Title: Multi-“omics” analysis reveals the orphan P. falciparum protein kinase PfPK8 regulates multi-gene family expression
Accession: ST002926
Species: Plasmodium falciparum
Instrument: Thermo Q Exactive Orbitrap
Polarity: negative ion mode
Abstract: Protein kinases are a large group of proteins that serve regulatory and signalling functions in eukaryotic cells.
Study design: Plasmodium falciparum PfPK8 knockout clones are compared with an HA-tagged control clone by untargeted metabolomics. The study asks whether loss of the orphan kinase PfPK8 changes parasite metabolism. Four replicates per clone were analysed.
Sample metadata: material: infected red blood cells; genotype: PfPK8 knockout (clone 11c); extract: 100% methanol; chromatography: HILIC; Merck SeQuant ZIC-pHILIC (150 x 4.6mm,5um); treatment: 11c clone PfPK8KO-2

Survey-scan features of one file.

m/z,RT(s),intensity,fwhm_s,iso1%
401.061,984,1.9e5,13,17
180.522,984,6.6e4,9,-
690.259,984,5.4e4,12,-
558.005,985,9.6e4,11,-
384.033,985,9.5e4,12,-
579.985,985,6.9e4,10,-
273.002,986,9.4e4,14,-
593.084,986,5.6e4,17,-
285.073,986,5.3e4,9,-
460.028,987,3.8e5,12,15
482.010,987,9.6e4,11,-
259.141,987,6.5e4,13,-
296.082,987,4.6e4,14,-
134.047,988,3.5e5,17,6
319.044,988,2.1e5,23,-
394.059,988,9.7e4,19,-
417.021,988,7.4e4,24,-
275.089,989,4.5e5,11,13
397.130,989,2.9e5,18,22
439.096,989,1.8e5,11,18
309.507,989,1.0e5,12,23
148.044,989,5.2e4,17,-
373.066,990,8.0e4,12,-
537.072,990,4.6e4,10,-
840.046,991,2.5e5,13,24
178.051,991,7.1e4,12,-
862.025,991,6.3e4,12,36
764.049,991,5.4e4,14,28
470.118,992,2.4e5,12,-
454.977,992,9.5e4,12,-
568.096,992,4.8e4,10,-
232.130,994,3.4e5,15,10
632.173,994,5.2e4,12,35
330.108,995,7.1e4,14,-
185.567,995,5.7e4,13,-
394.124,995,5.6e4,13,-
370.979,995,5.2e4,10,-
471.122,995,4.8e4,12,-
378.983,996,9.9e4,13,-
445.016,996,7.1e4,10,-
476.958,996,6.6e4,13,-
323.147,996,6.4e4,12,-
519.052,996,6.0e4,8,-
112.977,997,1.7e5,12,-
206.968,997,4.5e4,14,-
282.964,998,1.2e5,14,-
302.147,998,7.8e4,12,-
375.152,998,7.4e4,10,-
349.054,1000,5.4e4,23,-
338.990,1001,1.6e5,11,-
402.011,1001,1.2e5,12,-
289.068,1001,8.1e4,12,-
262.994,1001,5.2e4,11,-
136.950,1002,1.1e5,67,14
88.988,1002,9.9e4,16,-
487.306,1002,5.8e4,36,29
202.120,1003,4.3e5,15,8
304.079,1003,9.9e4,12,-
300.097,1003,9.1e4,13,-
213.186,1003,4.6e4,271,-
149.009,1004,4.1e5,41,-
274.141,1004,3.4e5,21,14
260.125,1004,1.2e5,13,-
118.952,1005,1.2e5,91,-
136.962,1005,9.3e4,67,-
152.927,1005,6.2e4,66,-
375.116,1005,5.1e4,21,-
275.018,1006,3.4e5,12,9
545.037,1006,9.9e4,13,24
288.084,1006,9.0e4,16,-
318.095,1006,8.6e4,13,19
180.952,1007,8.4e4,66,-
447.063,1009,1.4e5,13,-
744.084,1009,9.1e4,13,31
643.012,1009,7.0e4,14,12
436.038,1009,6.9e4,13,-
158.944,1009,6.8e4,46,-
132.868,1009,4.6e4,28,-
370.054,1010,5.9e4,10,-
236.024,1011,7.0e4,12,-
112.994,1012,1.8e5,7,-
112.979,1012,1.2e5,15,-
98.956,1012,7.3e4,7,-
598.211,1012,6.1e4,14,-
360.049,1012,5.0e4,17,-
275.089,1013,3.2e5,11,11
243.062,1014,2.0e5,11,-
283.055,1014,6.5e4,17,-
146.046,1014,4.6e4,64,-
299.016,1015,1.2e5,11,-
201.038,1015,9.2e4,12,-
277.035,1016,2.0e5,10,6
112.994,1016,2.0e5,7,-
263.039,1016,7.2e4,10,-
359.040,1017,1.8e5,14,-
483.202,1017,1.2e5,40,25
161.046,1017,8.7e4,24,-
469.186,1017,8.5e4,19,23
282.952,1017,8.0e4,18,-
229.083,1017,7.8e4,13,-
526.173,1017,7.7e4,13,27
219.036,1017,7.4e4,11,-
378.976,1017,7.0e4,9,-
134.865,1017,5.2e4,57,-
281.005,1018,8.9e4,11,-
314.895,1018,8.2e4,37,-
476.952,1018,6.2e4,10,-
519.052,1018,4.7e4,8,-
96.963,1020,1.1e5,8,-
98.967,1020,6.6e4,36,-
507.087,1020,5.6e4,8,-
277.022,1020,5.5e4,9,-
269.039,1022,1.1e5,12,-
345.023,1023,4.3e5,11,11
229.047,1023,3.8e5,11,10
112.994,1023,1.9e5,18,-
367.006,1023,8.3e4,9,-
96.953,1024,6.6e4,16,-
217.119,1025,2.8e5,12,11
304.079,1025,6.0e4,13,-
361.100,1025,5.3e4,14,-
393.109,1026,9.3e4,12,12
777.468,1026,7.4e4,56,36
829.071,1027,1.6e5,14,33
88.988,1027,1.5e5,25,-
807.089,1027,1.2e5,14,36
851.052,1027,5.5e4,14,-
633.126,1028,3.7e5,14,30
731.098,1028,2.9e5,14,34
747.071,1028,8.3e4,13,30
305.069,1029,4.0e5,12,29
753.078,1029,6.9e4,17,44
649.099,1030,8.4e4,15,27
655.108,1030,5.3e4,14,36
611.250,1030,4.8e4,11,-
264.942,1031,3.6e5,11,5
404.044,1031,5.4e4,66,-
88.988,1033,2.4e5,5,-
112.974,1035,1.0e5,5,-
588.075,1035,5.1e4,13,-
554.124,1035,5.9e4,11,-
88.988,1038,2.6e5,6,-
112.977,1038,1.9e5,27,-
541.324,1038,4.5e4,14,34
275.018,1039,6.2e4,15,-
186.965,1039,4.9e4,25,-
232.893,1041,5.4e4,46,-
88.988,1042,2.8e5,23,-
90.971,1042,6.7e4,75,-
216.919,1043,3.3e5,111,-
173.009,1044,3.7e5,12,-
129.019,1044,1.0e5,14,-
238.901,1045,5.5e4,17,-
112.978,1046,1.9e5,22,-
112.996,1046,1.4e5,5,-
158.935,1046,1.2e5,272,-
482.961,1047,1.2e5,36,18
532.802,1047,4.7e4,5,-
112.999,1048,5.2e4,35,-
194.957,1048,5.1e4,13,-
238.878,1049,4.8e4,17,-
232.884,1050,3.4e5,17,-
218.905,1050,2.2e5,16,-
195.926,1050,1.8e5,12,-
290.968,1050,1.7e5,12,-
388.935,1050,1.2e5,10,-
152.918,1050,1.0e5,39,-
308.047,1050,7.8e4,26,-
450.799,1050,7.3e4,14,-
316.874,1050,5.3e4,10,-
895.416,1050,4.9e4,27,46
554.782,1050,4.6e4,11,-
138.971,1051,2.1e5,15,-
412.842,1051,1.3e5,12,10
176.917,1051,1.2e5,11,-
352.832,1051,1.1e5,14,-
434.827,1051,1.0e5,12,-
330.851,1051,9.6e4,12,-
330.844,1051,9.4e4,8,-
292.894,1051,7.9e4,9,-
456.807,1051,7.6e4,13,-
234.880,1051,5.4e4,13,-
532.795,1051,5.3e4,5,-
472.783,1051,5.3e4,16,-
428.819,1051,4.7e4,12,-
196.932,1052,2.0e5,13,-
314.863,1052,1.2e5,10,25
194.908,1053,2.2e5,11,-
96.954,1053,2.1e5,11,-
174.938,1053,8.8e4,23,-
456.811,1053,8.4e4,16,-
97.959,1053,6.2e4,17,-
336.858,1054,2.9e5,13,-
136.940,1054,1.6e5,42,-
238.890,1055,1.1e5,26,-
154.966,1055,9.7e4,62,-
406.015,1055,6.0e4,16,-
254.865,1055,5.0e4,24,-
134.916,1056,1.1e5,34,-
180.943,1056,6.0e4,38,-
112.979,1057,1.4e5,19,-
345.214,1059,2.0e5,14,24
443.184,1059,5.9e4,9,-
288.987,1060,2.7e5,12,9
452.029,1061,5.9e4,12,-
111.009,1062,1.5e5,13,-
310.968,1062,9.9e4,13,-
213.001,1062,8.6e4,13,-
474.012,1063,6.4e4,13,11
230.999,1063,5.7e4,12,15
191.034,1064,1.1e5,15,-
191.001,1064,1.1e5,11,-
87.008,1064,6.1e4,17,-
112.996,1065,1.2e5,7,-
191.042,1065,7.9e4,6,-
376.044,1065,6.8e4,12,-
314.896,1065,6.5e4,9,-
212.989,1065,6.0e4,14,-
174.947,1068,5.2e4,119,-
702.039,1070,9.2e4,14,24
626.051,1070,6.5e4,12,-
203.104,1071,1.5e5,12,14
724.022,1071,6.4e4,14,-
317.147,1072,5.6e4,15,-
474.195,1074,6.7e4,13,22
560.037,1074,6.6e4,15,-
112.972,1074,5.4e4,6,-
230.530,1075,6.9e4,13,-
402.046,1075,6.4e4,10,-
462.067,1076,3.3e5,14,16
304.079,1076,1.4e5,12,12
88.988,1076,1.3e5,6,-
238.900,1076,6.1e4,116,-
216.929,1077,1.1e5,114,-
112.994,1079,2.3e5,7,-
118.951,1080,1.1e5,204,-
96.963,1082,4.9e4,6,-
112.976,1083,1.8e5,9,-
277.142,1083,6.2e4,47,-
260.125,1084,6.0e4,13,-
112.994,1086,1.9e5,5,-
520.056,1086,7.3e4,10,18
444.070,1087,6.5e4,12,-
541.324,1088,4.8e4,53,-
112.993,1090,1.2e5,3,-
464.098,1090,1.1e5,12,19
88.988,1092,9.3e4,9,-
302.147,1093,1.6e5,13,11
274.141,1094,1.4e5,12,13
112.979,1094,1.1e5,4,-
136.962,1094,8.5e4,221,-
112.977,1098,2.1e5,8,-
390.115,1098,1.1e5,13,19
180.952,1098,6.8e4,187,-
304.061,1099,6.0e4,12,-
320.978,1102,3.9e5,12,8
418.951,1102,7.6e4,12,-
342.961,1103,7.7e4,12,-
98.967,1104,6.9e4,22,-
504.159,1105,7.4e4,13,29
112.972,1105,4.8e4,8,-
376.100,1107,7.0e4,15,18
112.977,1108,1.9e5,14,-
112.996,1108,9.2e4,8,-
98.967,1110,5.9e4,9,-
88.988,1114,7.3e4,21,-
447.137,1114,6.0e4,11,-
112.993,1115,1.1e5,24,-
579.027,1115,8.1e4,12,20
98.967,1118,5.1e4,14,-
112.994,1121,2.0e5,17,-
166.054,1123,3.0e5,342,-
112.977,1124,1.8e5,29,-
450.083,1128,5.1e4,12,23
640.379,1132,8.3e4,27,-
98.967,1132,5.8e4,6,-
112.971,1133,4.7e4,12,-
112.975,1135,1.2e5,14,-
174.918,1136,4.6e4,122,-
112.994,1138,1.9e5,13,-
160.949,1143,7.4e4,305,-
98.967,1143,5.4e4,10,-
158.944,1144,1.0e5,207,-
98.967,1148,5.3e4,10,-
112.994,1153,2.1e5,4,-
797.450,1154,4.5e4,120,-
224.916,1156,4.9e4,179,-
112.979,1161,1.2e5,21,-
88.988,1162,5.8e4,27,-
98.967,1170,5.1e4,15,-
320.062,1171,1.4e5,12,15
164.035,1172,1.9e5,271,-
90.971,1173,1.2e5,120,-
112.979,1174,8.5e4,9,-
169.098,1175,7.0e4,209,-
88.988,1175,5.6e4,41,-
228.124,1175,5.0e4,427,-
143.083,1176,1.5e5,226,-
112.975,1176,1.3e5,6,-
98.967,1176,5.9e4,7,-
193.072,1176,5.4e4,303,-
144.976,1179,1.3e5,292,-
386.238,1179,9.3e4,314,-
229.156,1179,5.0e4,176,-
399.250,1180,1.3e5,179,24
370.235,1180,1.0e5,128,-
369.251,1180,8.6e4,169,-
515.329,1181,1.6e5,132,21
237.124,1181,6.4e4,314,-
181.072,1182,2.8e5,242,11
678.500,1183,2.3e5,209,-
90.971,1183,1.3e5,21,-
103.015,1183,7.2e4,605,-
294.180,1183,5.6e4,213,-
241.156,1185,1.6e5,181,16
112.977,1186,1.9e5,22,-
226.165,1186,9.2e4,244,-
488.309,1186,8.8e4,53,-
679.503,1186,5.6e4,152,-
112.996,1187,1.3e5,6,-
453.335,1187,6.0e4,53,-
740.499,1189,2.5e5,196,35
487.306,1191,3.2e5,86,-
112.977,1191,1.8e5,16,-
116.960,1191,1.4e5,356,-
489.304,1191,1.3e5,77,24
213.161,1191,1.2e5,192,12
713.474,1192,8.3e4,125,-
98.967,1192,6.2e4,19,-
184.968,1193,8.4e4,266,-
112.994,1194,2.0e5,5,-
112.979,1194,1.2e5,8,-
281.108,1195,2.5e5,41,-
699.477,1196,4.7e4,174,-
263.097,1201,1.5e5,38,-
122.968,1206,1.1e5,279,-
138.942,1206,5.1e4,182,-
98.967,1208,6.0e4,14,-
303.090,1208,5.2e4,31,-
112.994,1209,1.8e5,13,-
112.979,1213,1.3e5,15,-
112.994,1216,1.9e5,7,-
473.312,1218,5.4e4,169,-
204.913,1219,6.7e4,249,-
111.020,1220,2.7e5,23,-
112.978,1220,1.6e5,12,-
372.222,1220,5.2e4,246,-
188.939,1221,7.7e4,248,-
112.998,1221,6.0e4,19,-
112.975,1227,1.4e5,13,-
140.978,1227,7.2e4,250,-
112.994,1234,2.3e5,15,-
112.979,1234,1.4e5,7,-
90.971,1236,1.3e5,28,-
196.976,1239,7.7e4,12,-
112.977,1243,1.8e5,20,-
98.967,1256,4.9e4,16,-
112.937,1259,4.8e4,20,-
112.994,1260,1.7e5,30,-
112.972,1260,4.6e4,23,-
112.979,1262,1.1e5,5,-
112.998,1265,7.5e4,10,-
239.102,1267,6.8e4,28,-
112.977,1268,2.1e5,12,-
111.020,1269,2.7e5,80,-
405.126,1269,5.4e4,31,-
112.979,1274,1.2e5,15,-
201.136,1275,1.1e5,13,9
238.891,1275,2.5e5,12,-
112.977,1275,1.9e5,8,-
260.872,1277,4.8e4,10,-
187.145,1288,7.4e4,11,-
249.146,1289,2.2e5,12,-
128.072,1289,8.2e4,14,-
89.024,1292,2.1e5,46,-
98.967,1292,4.8e4,8,-
112.994,1294,1.9e5,4,-
112.979,1294,1.0e5,14,-
112.977,1301,1.7e5,21,-
112.979,1308,1.2e5,6,-
112.994,1309,2.2e5,6,-
112.975,1309,1.2e5,8,-
136.949,1309,1.1e5,286,-
98.967,1309,5.3e4,7,-
140.966,1310,1.6e5,228,-
152.927,1312,7.2e4,295,-
96.960,1313,3.6e5,8,-
131.083,1320,1.5e5,14,6
189.073,1320,1.1e5,13,15
205.051,1320,4.6e4,12,-
96.960,1323,3.6e5,21,-
112.993,1324,1.8e5,24,-
132.984,1324,7.0e4,103,-
112.979,1327,1.4e5,10,-
112.975,1328,1.0e5,6,-
89.024,1331,2.1e5,23,-
112.977,1331,1.5e5,8,-
98.967,1334,4.8e4,20,-
112.994,1335,1.5e5,8,-
148.962,1338,7.3e4,82,-
